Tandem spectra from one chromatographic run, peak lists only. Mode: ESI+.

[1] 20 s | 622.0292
622.032 | 100
245.943 | 18
558.011 | 14
393.976 | 10
274.927 | 8
379.934 | 7
248.918 | 7
212.911 | 6
249.933 | 6
289.949 | 6
475.991 | 6
169.060 | 5
169.957 | 5
227.914 | 5
351.971 | 5
169.936 | 5
414.012 | 5
189.990 | 4
243.927 | 4
285.974 | 4
291.931 | 4
309.013 | 4

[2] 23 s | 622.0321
622.027 | 100
540.006 | 11
289.939 | 6
558.023 | 5
229.917 | 4
329.962 | 4
541.020 | 4
331.952 | 4
444.860 | 4
249.935 | 4
352.960 | 4
203.007 | 3
475.992 | 3
226.913 | 3
287.947 | 3
289.048 | 3
247.930 | 3
308.941 | 3
243.948 | 3
254.905 | 3
269.920 | 3
310.169 | 3

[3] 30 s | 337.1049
337.103 | 100
252.917 | 11
321.873 | 9
255.134 | 9
297.013 | 8
300.356 | 8
316.895 | 7
295.033 | 7
136.953 | 7
226.868 | 6
131.957 | 6
147.983 | 6
177.956 | 6
303.060 | 6
169.189 | 5
186.985 | 5
267.000 | 5
272.145 | 5
322.924 | 5
84.040 | 5
202.959 | 5
226.212 | 5

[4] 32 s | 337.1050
337.106 | 100
240.947 | 13
300.975 | 12
277.006 | 11
136.062 | 9
285.885 | 9
320.285 | 8
205.973 | 7
256.891 | 6
233.987 | 6
277.181 | 6
161.999 | 5

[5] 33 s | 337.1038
337.107 | 100
225.027 | 8
204.944 | 8
229.077 | 7
320.170 | 7
166.969 | 7
217.008 | 6
292.871 | 6
306.811 | 6
307.020 | 5
306.862 | 5
335.172 | 5
195.976 | 4

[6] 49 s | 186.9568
163.940 | 100
163.964 | 32
130.968 | 19
145.937 | 17
166.078 | 15
181.949 | 14
167.968 | 13
179.005 | 12
90.977 | 12
182.954 | 11
123.953 | 10
98.979 | 10
155.972 | 10
165.992 | 10
146.982 | 9
182.054 | 9
158.988 | 9
160.084 | 8
128.951 | 8

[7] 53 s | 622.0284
622.027 | 100
477.999 | 12
274.932 | 10
540.008 | 8
274.735 | 8
248.000 | 7
290.020 | 7
393.988 | 7
453.287 | 7
337.113 | 6
192.934 | 6
355.441 | 5
391.919 | 5
311.958 | 5
351.917 | 5
227.930 | 5
530.972 | 4
249.993 | 4
267.942 | 4
228.908 | 4
204.975 | 4
243.938 | 4

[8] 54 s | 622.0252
622.028 | 100
455.987 | 12
476.001 | 10
331.957 | 7
548.758 | 6
540.000 | 6
413.978 | 5
210.928 | 5
274.939 | 5
269.937 | 4
285.971 | 4
311.991 | 4
236.000 | 4
578.888 | 4
393.965 | 4
559.019 | 4
268.916 | 3
396.986 | 3
450.966 | 3
243.941 | 3
245.936 | 3
351.960 | 3

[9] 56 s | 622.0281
622.028 | 100
246.913 | 13
540.016 | 12
291.924 | 9
267.950 | 8
444.795 | 8
413.958 | 7
149.952 | 7
455.995 | 6
516.014 | 6
183.961 | 6
309.944 | 6
269.937 | 5
517.138 | 5
250.913 | 5
226.973 | 5
243.941 | 5
261.895 | 5
331.955 | 5
130.995 | 4
274.939 | 4
461.528 | 4

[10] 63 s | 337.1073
337.106 | 100
335.174 | 17
236.051 | 9
275.080 | 8
243.044 | 6
290.105 | 6
244.876 | 6
229.963 | 5
235.982 | 5
244.997 | 5
276.951 | 5
294.929 | 5
335.113 | 5
272.012 | 5
314.889 | 5
111.042 | 4
225.008 | 4
309.970 | 3

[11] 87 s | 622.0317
622.026 | 100
540.028 | 11
558.018 | 11
125.991 | 10
247.935 | 8
269.992 | 7
248.920 | 6
291.940 | 6
511.318 | 6
373.973 | 5
394.943 | 5
210.916 | 5
408.862 | 5
458.008 | 5
398.957 | 5
254.930 | 5
206.973 | 4
393.975 | 4
476.017 | 4
245.937 | 4
202.893 | 4
500.713 | 4

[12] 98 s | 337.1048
337.107 | 100
177.059 | 12
195.004 | 10
208.990 | 9
106.042 | 9
144.995 | 8
228.160 | 7
331.110 | 6
178.059 | 6
327.127 | 6
331.221 | 6
254.014 | 6
314.966 | 6
228.880 | 5
258.872 | 5
319.059 | 5
271.105 | 5
180.949 | 5
163.076 | 5
318.090 | 5
233.031 | 4
285.019 | 4

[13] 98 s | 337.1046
337.108 | 100
258.982 | 8
249.921 | 7
136.075 | 6
163.029 | 5
252.965 | 5
293.080 | 5
290.916 | 5
291.058 | 5
202.858 | 5
271.952 | 5
171.097 | 4
187.019 | 4
237.965 | 4
313.935 | 4
331.141 | 4
311.970 | 4
325.160 | 4
211.844 | 4
266.985 | 4
286.087 | 4
326.780 | 4

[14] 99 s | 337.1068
337.103 | 100
331.003 | 8
177.055 | 7
318.940 | 7
249.029 | 7
318.977 | 7
327.942 | 7
322.003 | 6
276.950 | 6
89.059 | 5
308.916 | 5
215.109 | 5
206.011 | 5
261.181 | 5
325.143 | 5
233.979 | 4
149.061 | 4
288.885 | 3
283.014 | 3

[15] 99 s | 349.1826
349.186 | 100
115.041 | 9
248.988 | 9
161.042 | 8
167.075 | 7
278.001 | 7
266.848 | 6
179.106 | 6
169.004 | 5
210.889 | 5

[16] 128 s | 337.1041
337.106 | 100
292.040 | 6
316.037 | 5
291.235 | 4
140.066 | 4
147.044 | 4
180.046 | 4
314.975 | 4
201.976 | 3
327.244 | 3
316.905 | 3
229.870 | 3
313.689 | 3
184.982 | 3
289.921 | 3
256.055 | 2
177.053 | 2
229.048 | 2
310.007 | 2
161.134 | 2
318.893 | 2
330.408 | 2

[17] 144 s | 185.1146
185.116 | 100
133.979 | 13
98.975 | 12
160.053 | 12
178.943 | 12
166.964 | 11
180.039 | 11
107.963 | 10
143.958 | 10
169.996 | 10
141.942 | 10
141.957 | 10
163.966 | 10
173.015 | 10
174.929 | 10
180.018 | 10
84.960 | 10
99.062 | 10
119.981 | 10
163.114 | 10
143.991 | 9
149.093 | 9

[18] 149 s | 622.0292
622.030 | 100
558.016 | 11
475.997 | 10
312.931 | 7
415.959 | 6
393.970 | 6
292.932 | 5
535.674 | 5
542.877 | 5
245.935 | 5
352.945 | 5
354.968 | 5
219.967 | 5
339.921 | 5
196.985 | 4
227.946 | 4
243.941 | 4
353.960 | 4
204.975 | 4
233.001 | 4
246.921 | 4
285.961 | 4

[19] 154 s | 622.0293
622.033 | 100
331.957 | 16
393.956 | 14
539.981 | 13
540.013 | 12
224.977 | 11
252.954 | 9
376.053 | 9
371.970 | 9
149.094 | 8
334.960 | 8
267.025 | 8
229.956 | 7
216.050 | 7
332.015 | 7
254.919 | 7
529.850 | 7
185.947 | 6
378.907 | 6
477.979 | 6
374.927 | 6
396.981 | 6

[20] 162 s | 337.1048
337.103 | 100
193.127 | 8
299.052 | 7
297.058 | 7
335.225 | 6
178.062 | 6
180.955 | 6
309.194 | 6
268.986 | 5
319.310 | 5
322.023 | 5
303.243 | 5
316.265 | 5
141.094 | 5
292.866 | 5
301.836 | 5
321.957 | 5
332.082 | 5
271.003 | 5
298.040 | 5
299.079 | 5
335.146 | 5

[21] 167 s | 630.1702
303.087 | 100
476.112 | 77
630.171 | 73
153.018 | 45
465.139 | 33
359.046 | 21
331.080 | 19
345.099 | 18
325.065 | 15
304.087 | 14
195.035 | 13
225.004 | 13
542.149 | 12
450.143 | 12
612.206 | 11
611.217 | 11
377.080 | 10
538.598 | 10
377.041 | 9
346.285 | 9
210.016 | 9
343.175 | 9

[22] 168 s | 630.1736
301.071 | 100
303.085 | 90
449.150 | 56
630.168 | 51
609.171 | 43
475.084 | 36
599.227 | 32
153.019 | 31
518.542 | 30
304.090 | 29
437.048 | 28
465.172 | 28
353.205 | 27
431.135 | 27
475.654 | 25
526.424 | 25
85.028 | 24
173.098 | 24
331.101 | 22
342.028 | 22
375.082 | 22
376.066 | 22

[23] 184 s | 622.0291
622.034 | 100
477.996 | 13
317.067 | 10
540.010 | 10
490.889 | 7
165.090 | 6
228.040 | 6
292.008 | 6
232.916 | 6
220.030 | 6
228.985 | 6
475.537 | 6
177.056 | 5
204.973 | 5
249.930 | 5
288.998 | 5
471.394 | 5
185.980 | 5
318.067 | 5
331.950 | 5
267.940 | 5
393.994 | 5

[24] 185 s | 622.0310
622.026 | 100
540.010 | 11
477.993 | 9
331.956 | 8
241.932 | 6
228.911 | 6
246.914 | 6
169.010 | 6
225.928 | 6
479.380 | 6
267.943 | 5
478.983 | 5
83.024 | 5
312.008 | 5
398.877 | 5
455.977 | 5
289.926 | 4
290.928 | 4
244.005 | 4
270.108 | 4
295.204 | 4
318.063 | 4

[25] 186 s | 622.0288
622.027 | 100
540.014 | 19
287.952 | 10
233.907 | 9
558.011 | 9
266.929 | 8
540.053 | 8
541.112 | 8
255.110 | 7
475.977 | 7
558.917 | 7
163.094 | 7
214.102 | 6
245.948 | 6
215.958 | 6
246.920 | 6
272.944 | 6
528.678 | 6
205.982 | 6
267.938 | 6
133.085 | 6
229.973 | 6

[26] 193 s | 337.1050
337.108 | 100
295.103 | 6
227.135 | 5
159.972 | 5
176.021 | 5
293.175 | 5
109.100 | 4
210.915 | 4
223.016 | 4
280.074 | 4
290.882 | 4
146.030 | 4
313.202 | 4
333.218 | 4
213.989 | 4
224.969 | 4
147.046 | 4
178.059 | 3
184.037 | 3
197.024 | 3
198.036 | 3
276.120 | 3

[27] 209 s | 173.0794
173.079 | 100
160.992 | 30
132.002 | 21
149.967 | 17
163.066 | 17
155.973 | 16
150.009 | 15
113.967 | 13
117.006 | 13
163.970 | 13
125.023 | 12
140.065 | 12
160.048 | 12
133.929 | 12
151.949 | 12
158.988 | 12
111.079 | 11
153.947 | 11
139.965 | 11
156.010 | 9
97.990 | 8
164.942 | 5

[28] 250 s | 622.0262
622.029 | 100
475.993 | 10
274.933 | 8
488.503 | 8
540.016 | 8
404.449 | 6
431.391 | 6
132.985 | 6
496.001 | 6
564.169 | 6
226.952 | 5
136.077 | 5
211.131 | 5
269.937 | 5
460.494 | 5
562.917 | 5
311.949 | 5
581.189 | 5
461.071 | 4
528.052 | 4
538.644 | 4
594.767 | 4

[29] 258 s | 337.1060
337.105 | 100
314.951 | 12
313.197 | 9
290.925 | 9
256.996 | 7
298.873 | 7
296.201 | 7
194.010 | 7
205.023 | 7
235.094 | 6
311.987 | 6
231.032 | 6
193.987 | 5
217.903 | 5
215.002 | 5
315.926 | 5
331.218 | 5
191.954 | 5
297.102 | 5
290.022 | 4
118.092 | 4
296.062 | 4

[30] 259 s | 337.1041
337.106 | 100
282.083 | 10
152.998 | 8
305.672 | 8
269.105 | 6
315.885 | 6
280.908 | 6
304.758 | 6
243.916 | 5
253.051 | 5
261.891 | 5
274.892 | 5
290.994 | 5
291.966 | 5
248.008 | 5
156.989 | 4
203.038 | 4
318.188 | 4
264.848 | 4
277.113 | 4
299.976 | 3

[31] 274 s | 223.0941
223.096 | 100
141.960 | 20
179.125 | 18
159.048 | 16
178.081 | 15
188.077 | 15
111.047 | 14
207.041 | 13
220.898 | 13
192.988 | 12
215.026 | 12
106.034 | 11
125.130 | 11
179.061 | 11
218.950 | 11
83.084 | 11
151.053 | 11
119.905 | 10
139.927 | 10
191.984 | 10
207.063 | 10
210.122 | 10

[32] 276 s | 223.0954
223.096 | 100
215.088 | 17
182.954 | 13
183.976 | 13
188.006 | 12
157.044 | 11
180.061 | 10
201.963 | 10
105.032 | 10
115.040 | 10
150.049 | 9
117.025 | 9
156.988 | 9
163.968 | 9
171.032 | 9
128.948 | 7
135.947 | 7
174.995 | 7
177.128 | 7
194.003 | 7
119.089 | 7
217.103 | 7

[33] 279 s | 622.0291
622.024 | 100
238.983 | 13
309.955 | 11
447.408 | 11
415.977 | 9
495.073 | 9
177.061 | 9
201.058 | 8
314.959 | 8
175.989 | 8
229.992 | 8
540.002 | 8
207.940 | 7
212.908 | 7
490.431 | 7
302.900 | 7
393.970 | 7
475.910 | 7
88.042 | 7
207.991 | 7
246.878 | 7
413.978 | 7

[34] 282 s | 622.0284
622.029 | 100
227.925 | 12
245.932 | 10
351.956 | 10
168.977 | 9
540.004 | 9
292.928 | 8
189.939 | 8
393.968 | 7
228.901 | 7
258.960 | 7
289.940 | 7
589.823 | 6
229.917 | 6
276.949 | 6
417.978 | 6
558.029 | 6
513.812 | 6
274.930 | 5
332.945 | 5
229.953 | 5
318.977 | 4

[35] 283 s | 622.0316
622.030 | 100
540.007 | 15
230.921 | 11
370.451 | 8
462.051 | 7
230.978 | 7
247.938 | 7
122.985 | 7
269.931 | 7
187.932 | 7
310.995 | 7
368.882 | 6
561.129 | 6
203.031 | 6
432.887 | 6
204.965 | 6
288.925 | 6
448.898 | 6
519.991 | 6
203.998 | 5
480.671 | 5
529.988 | 5

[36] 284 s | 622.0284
622.028 | 100
290.943 | 15
200.986 | 12
212.980 | 12
519.356 | 12
328.025 | 12
255.035 | 11
485.438 | 11
243.935 | 11
244.924 | 11
97.990 | 10
448.103 | 10
539.914 | 10
613.327 | 10
226.969 | 9
194.900 | 9
206.963 | 8
475.996 | 8
487.267 | 8
329.947 | 8
576.307 | 8
395.925 | 7

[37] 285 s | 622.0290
622.024 | 100
475.980 | 14
540.029 | 13
540.984 | 12
336.950 | 11
328.952 | 10
471.310 | 10
149.065 | 9
246.932 | 9
281.909 | 9
334.919 | 8
248.926 | 8
539.979 | 8
212.918 | 8
321.971 | 8
371.369 | 8
250.926 | 7
268.991 | 7
478.111 | 7
515.724 | 7
519.864 | 7
554.936 | 7

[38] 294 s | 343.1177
343.121 | 100
313.074 | 81
312.062 | 51
257.082 | 31
285.075 | 28
314.069 | 27
181.012 | 25
256.070 | 21
328.090 | 18
275.970 | 17
162.053 | 17
255.071 | 16
340.895 | 16
123.039 | 16
148.050 | 16
284.059 | 16
294.231 | 15
330.072 | 14
256.132 | 13
315.046 | 12
297.077 | 11
268.948 | 10

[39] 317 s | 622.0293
622.026 | 100
576.454 | 15
391.978 | 14
552.962 | 13
350.001 | 12
268.006 | 11
331.943 | 11
323.808 | 11
356.954 | 11
311.950 | 10
477.457 | 10
603.341 | 10
131.957 | 9
205.957 | 9
232.916 | 9
247.937 | 9
476.021 | 9
206.967 | 9
390.871 | 9
244.984 | 9
289.951 | 8
433.976 | 8

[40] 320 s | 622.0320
622.027 | 100
331.957 | 12
482.107 | 11
247.934 | 9
98.984 | 9
558.022 | 9
177.963 | 8
452.539 | 8
456.005 | 8
159.992 | 8
180.059 | 8
269.996 | 8
334.935 | 8
300.354 | 7
525.403 | 7
225.928 | 7
269.934 | 7
285.940 | 6
292.932 | 6
431.086 | 6
456.982 | 6
274.935 | 6

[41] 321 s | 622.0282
622.028 | 100
373.973 | 14
359.358 | 10
177.052 | 9
245.933 | 9
415.010 | 8
416.954 | 8
263.062 | 8
493.990 | 8
224.983 | 7
247.931 | 7
531.506 | 7
243.952 | 7
267.949 | 7
400.967 | 7
468.295 | 7
562.808 | 7
487.214 | 6
203.962 | 6
227.940 | 6
275.920 | 6
393.981 | 6

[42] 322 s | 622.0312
622.028 | 100
476.001 | 19
189.002 | 13
344.105 | 12
413.987 | 12
433.752 | 11
311.957 | 10
149.056 | 9
154.954 | 9
286.987 | 9
364.926 | 9
440.755 | 9
331.949 | 9
474.356 | 8
262.053 | 7
431.263 | 7
558.012 | 7
228.911 | 6
351.951 | 6
477.982 | 6
498.718 | 6
191.030 | 6

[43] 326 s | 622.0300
622.025 | 100
540.004 | 27
287.943 | 15
279.326 | 13
296.937 | 11
456.004 | 11
270.001 | 11
276.819 | 11
237.018 | 9
252.988 | 9
311.906 | 9
450.769 | 9
342.401 | 9
186.950 | 9
191.960 | 8
212.903 | 8
372.972 | 8
373.965 | 8
478.318 | 8
227.927 | 8
521.955 | 8
248.914 | 7

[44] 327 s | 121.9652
121.962 | 100
112.973 | 15
101.111 | 12
109.950 | 9

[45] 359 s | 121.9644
121.965 | 100
79.016 | 16
99.947 | 8
80.938 | 8
107.953 | 7
103.952 | 6

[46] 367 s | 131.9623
121.966 | 100
131.963 | 52
109.022 | 13
97.018 | 11
123.965 | 10
125.955 | 10
86.095 | 9
107.947 | 7
123.935 | 6
87.083 | 5

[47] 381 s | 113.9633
113.963 | 100
91.000 | 65
103.010 | 48
90.947 | 40
81.997 | 30
92.000 | 30
100.943 | 22
87.991 | 20
102.864 | 17
101.009 | 15

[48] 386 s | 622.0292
622.024 | 100
473.004 | 11
404.794 | 9
164.961 | 9
193.057 | 9
331.009 | 9
352.181 | 8
475.811 | 8
547.775 | 8
287.954 | 7
129.941 | 7
313.923 | 6
478.004 | 6
139.970 | 6
459.301 | 6
540.000 | 6
244.924 | 6
249.115 | 6
395.977 | 6
517.458 | 6
309.951 | 5
516.792 | 5

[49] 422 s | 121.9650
121.963 | 100
80.929 | 11
109.023 | 7
104.010 | 5
99.949 | 4

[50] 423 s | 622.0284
622.024 | 100
540.002 | 20
515.604 | 19
285.959 | 13
329.948 | 12
523.958 | 12
531.507 | 12
561.245 | 11
289.938 | 11
453.765 | 11
367.040 | 10
552.485 | 9
360.141 | 8
415.699 | 8
484.838 | 8
290.918 | 8
182.956 | 7
368.995 | 7
587.170 | 7
351.957 | 7
401.809 | 7
467.013 | 7

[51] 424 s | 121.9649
121.963 | 100
98.944 | 9
101.017 | 7
110.932 | 5

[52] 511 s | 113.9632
113.963 | 100
91.001 | 77
91.998 | 53
90.944 | 22
90.000 | 21
94.006 | 21
91.024 | 19
92.993 | 16
104.006 | 16
100.942 | 15
83.055 | 10

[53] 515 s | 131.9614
121.965 | 100
123.964 | 13
90.903 | 8
117.952 | 8
122.963 | 7
103.954 | 6
107.948 | 6
131.962 | 4
88.016 | 3

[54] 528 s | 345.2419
229.904 | 100
245.162 | 96
300.830 | 92
240.873 | 88
320.879 | 76
300.872 | 68
240.230 | 60

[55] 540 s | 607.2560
547.236 | 100
579.255 | 100
446.203 | 81
491.200 | 81
473.195 | 68
313.754 | 54
378.157 | 51
416.215 | 51
476.216 | 49
419.208 | 48
447.231 | 48
475.183 | 46
284.865 | 43
382.934 | 42
403.175 | 42
517.205 | 42
519.232 | 41
195.094 | 38
409.121 | 36
492.239 | 36
592.165 | 36
461.227 | 35

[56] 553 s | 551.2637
551.269 | 100
421.241 | 12
460.223 | 11
549.251 | 9
391.188 | 9
433.244 | 9
463.241 | 9
435.214 | 7
419.185 | 7
422.239 | 7
377.070 | 7
450.242 | 7
457.414 | 6
258.910 | 6
450.197 | 6
406.210 | 6
460.366 | 6
533.276 | 6
115.960 | 5
276.160 | 5
212.860 | 5
493.234 | 5

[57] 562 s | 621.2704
621.269 | 100
521.248 | 17
593.282 | 17
461.192 | 13
446.207 | 12
414.183 | 12
403.192 | 11
448.232 | 10
475.208 | 9
548.225 | 9
533.216 | 8
84.046 | 7
474.200 | 7
251.039 | 7
339.145 | 7
475.298 | 7
550.256 | 7
246.927 | 6
399.378 | 6
461.005 | 6
547.244 | 6
298.992 | 6

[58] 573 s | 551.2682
551.270 | 100
463.230 | 17
530.991 | 11
408.237 | 11
445.207 | 10
533.229 | 10
436.222 | 9
434.232 | 9
407.214 | 8
533.266 | 8
534.234 | 8
460.227 | 8
464.269 | 7
181.087 | 7
416.196 | 7
523.257 | 7
549.099 | 7
318.878 | 7
393.200 | 7
404.243 | 7
263.096 | 7
479.235 | 7

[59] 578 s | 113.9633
113.964 | 100
103.012 | 79
102.010 | 58
104.008 | 49
91.001 | 43
81.996 | 39
89.953 | 38
111.015 | 35
101.005 | 31
100.005 | 29
105.942 | 29
109.016 | 29
90.946 | 27
91.999 | 27

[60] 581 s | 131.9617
121.966 | 100
131.962 | 22
99.014 | 6
82.925 | 6
123.963 | 5
103.949 | 5
125.944 | 4
117.939 | 4
98.950 | 4
105.928 | 4

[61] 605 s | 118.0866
118.084 | 100
107.943 | 24
116.017 | 11
94.038 | 7

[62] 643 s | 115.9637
91.999 | 100
104.007 | 61
92.996 | 50
101.002 | 45
102.006 | 25
104.112 | 21
105.010 | 21
74.938 | 18
105.939 | 12

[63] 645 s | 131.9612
121.965 | 100
131.962 | 33
123.963 | 6
109.935 | 3

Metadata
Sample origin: Citrus sinensis
Acquired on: maXis 4G
Study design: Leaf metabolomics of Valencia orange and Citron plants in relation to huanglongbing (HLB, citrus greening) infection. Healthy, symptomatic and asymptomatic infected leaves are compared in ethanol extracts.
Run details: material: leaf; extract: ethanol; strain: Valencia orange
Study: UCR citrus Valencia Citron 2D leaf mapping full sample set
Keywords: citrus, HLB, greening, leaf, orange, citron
